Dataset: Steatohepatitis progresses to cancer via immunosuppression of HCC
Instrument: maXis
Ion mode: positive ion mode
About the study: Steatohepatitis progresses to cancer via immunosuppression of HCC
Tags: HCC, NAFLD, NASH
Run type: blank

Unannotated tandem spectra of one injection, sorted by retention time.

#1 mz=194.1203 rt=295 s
Product m/z	Abundance
89.0592	61
102.9482	43
120.0842	94
134.0383	87
135.0487	112
148.0256	66
148.1113	66
152.9744	69
159.0092	48
162.0829	92
164.9857	46
167.1526	41
168.9496	87
170.0104	51
170.9580	48
177.1042	66
186.0342	79
189.0793	66
194.1205	999

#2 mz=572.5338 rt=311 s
Product m/z	Abundance
116.9603	105
131.0019	186
149.0151	102
150.9680	74
206.0744	84
319.9555	84
320.9250	109
338.2244	91
340.0912	81
342.0310	74
357.2385	81
377.2764	91
418.7663	88
433.9474	84
462.9964	84
498.4965	81
508.0626	116
512.9678	84
523.9691	77
526.5078	999
533.0873	88
535.4938	74
540.5139	105
547.0196	84
549.1324	98
561.5128	98
565.9674	105
570.3625	109

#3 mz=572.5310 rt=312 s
Product m/z	Abundance
86.0939	66
86.9750	88
131.0034	69
149.0145	135
189.0043	69
223.0445	93
245.0364	85
250.9459	88
269.1179	74
278.0485	118
314.0906	80
365.4074	77
370.1698	63
372.9897	77
395.2178	60
402.9641	77
409.2020	63
442.9903	66
446.2171	60
479.0545	96
489.4808	71
512.8821	63
526.0890	60
526.5089	999
527.0051	294
537.5062	63
538.9745	66
570.2162	74

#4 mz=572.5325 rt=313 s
Product m/z	Abundance
100.9907	78
112.9946	78
119.0060	84
131.0002	75
135.0059	94
178.8977	97
184.9951	119
242.1158	81
247.9066	72
297.9493	84
316.9202	78
355.0489	72
372.9141	97
393.2121	75
441.2569	72
445.1481	78
513.1134	81
526.5063	999
527.0076	556
527.4877	109
528.5024	78
529.5068	84
538.2561	78
545.9514	128
547.0290	106
547.5151	81
550.0095	87
553.0588	78

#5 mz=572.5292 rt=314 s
Product m/z	Abundance
131.0057	122
172.9715	56
178.8997	52
206.9979	47
230.9588	47
247.8957	78
256.1197	59
261.2214	54
262.9890	56
268.1005	47
291.0264	89
300.0594	68
302.9680	66
304.8206	54
363.0306	52
410.9527	52
413.2483	56
456.1156	54
484.2405	61
501.9595	59
510.4805	61
526.5077	999
526.7902	89
527.0109	188
531.1600	54
554.9948	59
566.9594	54
570.2369	82

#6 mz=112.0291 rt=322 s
Product m/z	Abundance
75.0218	103
84.0140	131
90.0020	50
90.9444	55
93.0218	243
97.0290	77
98.0081	37
99.0205	208
101.9086	83
103.0221	33
107.0147	129
112.0286	999

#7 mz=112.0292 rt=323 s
Product m/z	Abundance
75.0082	62
93.0208	342
97.0089	66
98.0148	60
99.0205	189
103.0265	57
107.0143	47
110.0270	62
112.0288	999

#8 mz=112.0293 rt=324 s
Product m/z	Abundance
84.0128	205
89.0033	83
93.0200	335
94.0170	101
98.0206	127
99.0053	52
99.0215	350
100.0124	83
110.0062	57
110.1202	47
112.0297	999

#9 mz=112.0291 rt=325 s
Product m/z	Abundance
78.9971	83
84.0153	132
89.0122	85
93.0194	154
102.0246	102
103.0261	91
112.0300	999

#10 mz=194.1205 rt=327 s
Product m/z	Abundance
80.9499	69
89.0611	46
109.9498	62
112.9970	85
130.9635	82
133.0905	92
135.0443	141
140.9900	79
149.0124	85
152.0607	111
152.0787	105
156.0417	92
164.9907	206
194.1204	999

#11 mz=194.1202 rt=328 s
Product m/z	Abundance
105.0440	82
109.0997	107
112.9912	78
126.0305	103
135.0472	460
157.1105	114
163.0859	89
168.9977	82
192.1435	114
194.1202	999

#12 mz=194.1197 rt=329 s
Product m/z	Abundance
123.0816	38
126.9152	41
135.0445	252
164.9899	50
165.9761	72
177.0118	66
194.1208	999

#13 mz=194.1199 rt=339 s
Product m/z	Abundance
89.0575	90
112.0244	50
135.0447	213
137.0556	109
139.0324	69
142.0787	69
148.9931	58
153.1036	61
167.0144	45
168.9800	69
177.1090	40
184.0948	88
194.1195	999

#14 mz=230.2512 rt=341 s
Product m/z	Abundance
83.0604	31
129.0553	42
130.0873	56
137.0952	25
139.0784	52
142.9820	52
160.0000	27
197.1179	29
207.1449	67
216.0172	44
217.0837	40
230.2501	999

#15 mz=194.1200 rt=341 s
Product m/z	Abundance
130.9894	46
135.0459	182
136.9963	88
149.0116	54
151.9996	59
166.9815	48
186.0700	48
194.1187	999

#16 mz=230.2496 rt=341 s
Product m/z	Abundance
123.9010	149
137.0554	110
140.9222	110
149.0139	140
150.9762	123
161.8606	48
186.9820	105
202.0633	131
202.1256	127
207.0251	114
216.0741	96
230.2508	999

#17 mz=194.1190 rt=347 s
Product m/z	Abundance
135.0416	75
149.0137	75
167.0271	61
177.1196	53
191.0109	61
194.1211	999

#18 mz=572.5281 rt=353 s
Product m/z	Abundance
82.9792	90
131.0037	205
149.0163	299
186.9911	86
198.9915	98
208.9727	115
239.0448	98
281.0350	168
321.2052	86
337.2012	123
339.1843	98
339.2241	86
368.9885	86
371.9620	94
389.1196	86
396.1188	123
410.8908	115
421.9014	94
440.9943	94
451.4778	139
451.5035	115
503.0931	98
526.5075	999
527.0057	328
527.0690	90
528.5028	197
535.5203	221
552.5131	119

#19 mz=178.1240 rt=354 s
Product m/z	Abundance
74.9275	75
119.0494	142
130.9961	71
149.0144	316
159.0063	117
167.0235	212
178.1251	999

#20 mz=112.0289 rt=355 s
Product m/z	Abundance
81.0079	77
84.0180	72
90.9482	46
93.0198	394
97.0199	74
99.0212	210
100.9895	69
101.9497	59
108.9594	61
112.0275	999

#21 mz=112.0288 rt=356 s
Product m/z	Abundance
75.0464	55
84.0146	97
90.0140	90
93.0223	312
94.0265	77
97.0079	47
98.0202	107
99.0223	80
108.0112	95
112.0288	999

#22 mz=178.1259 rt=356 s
Product m/z	Abundance
131.0013	94
132.0026	40
148.9984	68
149.0212	102
167.0262	42
178.1242	999

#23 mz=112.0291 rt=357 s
Product m/z	Abundance
84.0176	91
90.0010	85
93.0206	63
98.0182	42
99.0208	118
106.0288	127
112.0291	999

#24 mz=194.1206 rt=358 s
Product m/z	Abundance
84.0474	88
85.0487	65
131.0050	88
135.0111	38
135.0428	471
136.0488	59
141.9769	80
147.0359	82
148.9890	71
165.0115	41
177.0752	74
192.1334	77
194.1183	999

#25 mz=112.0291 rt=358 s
Product m/z	Abundance
79.0161	83
93.0175	70
99.0237	75
100.0148	83
102.0280	83
110.1351	45
112.0295	999

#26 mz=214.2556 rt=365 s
Product m/z	Abundance
82.0721	63
83.0218	80
122.0607	112
143.9979	178
178.0224	73
186.9963	70
189.9842	49
192.1285	112
197.1335	94
210.8963	87
214.2556	999

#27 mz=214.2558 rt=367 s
Product m/z	Abundance
84.9623	38
130.9996	125
146.9978	67
149.0142	51
151.9444	49
167.0557	59
174.1232	67
192.9996	59
195.0151	64
214.2558	999

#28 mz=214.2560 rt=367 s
Product m/z	Abundance
84.9587	118
125.9897	78
128.0739	57
132.8834	115
144.0007	132
155.1485	101
167.9758	105
184.9871	47
196.1434	111
200.1142	95
203.0245	91
214.2556	999

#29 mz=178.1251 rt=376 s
Product m/z	Abundance
112.0303	64
119.0527	114
131.0026	68
134.0057	85
149.0120	207
150.0207	108
155.0332	23
178.1245	999

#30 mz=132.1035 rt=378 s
Product m/z	Abundance
80.9920	27
86.0249	26
86.0959	739
87.0984	37
113.9653	108
121.0384	40
127.0030	32
132.1027	999

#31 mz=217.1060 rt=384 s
Product m/z	Abundance
115.0382	60
148.0684	43
149.0110	73
150.0736	57
151.1246	77
177.0083	113
179.0829	117
193.1322	127
195.0216	230
202.1306	103
206.1219	107
207.1096	80
217.1073	999

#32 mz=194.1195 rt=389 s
Product m/z	Abundance
120.0850	77
121.0765	122
131.0021	175
135.0446	332
137.9740	70
149.0151	87
167.0200	84
177.0057	84
194.1198	999

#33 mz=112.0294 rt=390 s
Product m/z	Abundance
75.0115	36
90.0163	118
93.0198	213
97.0101	98
99.0219	115
100.0115	70
104.0823	87
112.0284	999

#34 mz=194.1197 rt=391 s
Product m/z	Abundance
130.9997	71
133.0992	59
134.0662	84
135.0444	247
142.9675	77
149.0128	80
166.9793	49
171.9413	80
172.9750	49
177.1075	80
186.9706	74
194.1200	999

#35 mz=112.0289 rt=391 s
Product m/z	Abundance
84.0136	118
88.0032	49
90.0138	84
93.0225	409
99.0218	140
100.0211	87
103.0283	128
106.0288	176
107.0240	82
112.0297	999

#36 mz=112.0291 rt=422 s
Product m/z	Abundance
81.0097	100
93.0202	115
99.0218	246
100.0061	96
107.0197	207
112.0268	999

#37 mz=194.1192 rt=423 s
Product m/z	Abundance
89.0572	75
120.0802	78
131.0009	102
135.0430	242
148.9859	37
151.0965	72
176.0510	75
177.0692	55
192.1262	102
194.1199	999

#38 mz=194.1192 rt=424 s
Product m/z	Abundance
98.9752	107
131.0045	47
134.9762	107
135.0472	255
155.9842	89
169.9762	74
170.9602	65
175.0839	68
190.9843	44
194.1213	999

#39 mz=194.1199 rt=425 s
Product m/z	Abundance
120.0857	59
131.0022	67
135.0448	145
136.0446	106
164.9848	41
174.9851	77
188.9708	59
194.1197	999

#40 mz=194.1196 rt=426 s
Product m/z	Abundance
135.0441	214
137.0329	54
139.0777	71
164.9946	82
166.9490	52
167.1074	26
174.1224	103
178.1270	75
194.1204	999

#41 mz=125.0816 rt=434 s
Product m/z	Abundance
84.0432	464
84.0803	732
84.9612	999
96.0473	553
106.0310	303

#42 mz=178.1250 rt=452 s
Product m/z	Abundance
119.0479	66
131.0049	105
137.0272	92
140.9917	60
149.0147	181
149.0348	68
153.9324	53
167.0321	53
172.9522	43
174.9927	64
178.1252	999

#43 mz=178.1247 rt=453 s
Product m/z	Abundance
119.0466	149
123.0546	65
131.0031	60
137.0947	49
149.0137	221
152.8965	60
154.9568	56
159.9704	39
166.0788	39
178.1252	999

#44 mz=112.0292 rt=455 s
Product m/z	Abundance
75.0107	67
79.0151	72
80.0084	91
84.0175	78
90.0153	91
93.0209	411
93.0698	89
93.1228	54
97.0115	78
99.0033	51
99.0208	381
100.0088	67
100.9910	75
103.0257	70
106.0117	46
112.0294	999

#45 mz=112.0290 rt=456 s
Product m/z	Abundance
93.0198	341
94.0251	114
95.0491	133
97.0071	43
97.0227	153
98.1313	71
99.0178	192
99.1343	98
100.0206	94
106.0155	133
107.0266	121
109.0198	133
112.0295	999

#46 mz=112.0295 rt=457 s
Product m/z	Abundance
93.0031	99
93.0209	477
97.0079	102
97.0246	106
99.0183	237
100.0185	106
102.0249	106
106.0318	80
112.0288	999

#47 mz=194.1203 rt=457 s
Product m/z	Abundance
111.0160	143
120.0796	105
131.0288	109
135.0483	165
153.0660	79
164.9855	101
167.0186	105
170.9715	68
177.0618	68
177.0942	105
184.9685	71
194.1171	999

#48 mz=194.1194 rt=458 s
Product m/z	Abundance
108.0411	63
131.0025	97
135.0460	127
146.9739	69
164.0614	53
167.0256	61
194.1198	999

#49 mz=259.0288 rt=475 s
Product m/z	Abundance
116.0075	361
131.0049	527
132.0116	513
134.0919	333
141.0336	416
149.0132	583
154.9410	264
161.0129	361
166.9803	416
167.0223	319
178.1181	180
184.9879	888
204.9338	180
204.9937	458
223.0187	208
223.0515	999
237.1644	416
238.9791	347
257.3021	347

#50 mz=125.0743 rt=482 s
Product m/z	Abundance
80.0523	375
84.9623	375
102.9655	518
105.0391	571
125.0758	999

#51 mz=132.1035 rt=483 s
Product m/z	Abundance
86.0965	857
87.0986	98
93.0212	33
100.0401	31
112.0293	128
115.9663	35
116.0717	27
118.0373	38
121.0269	30
132.1032	999
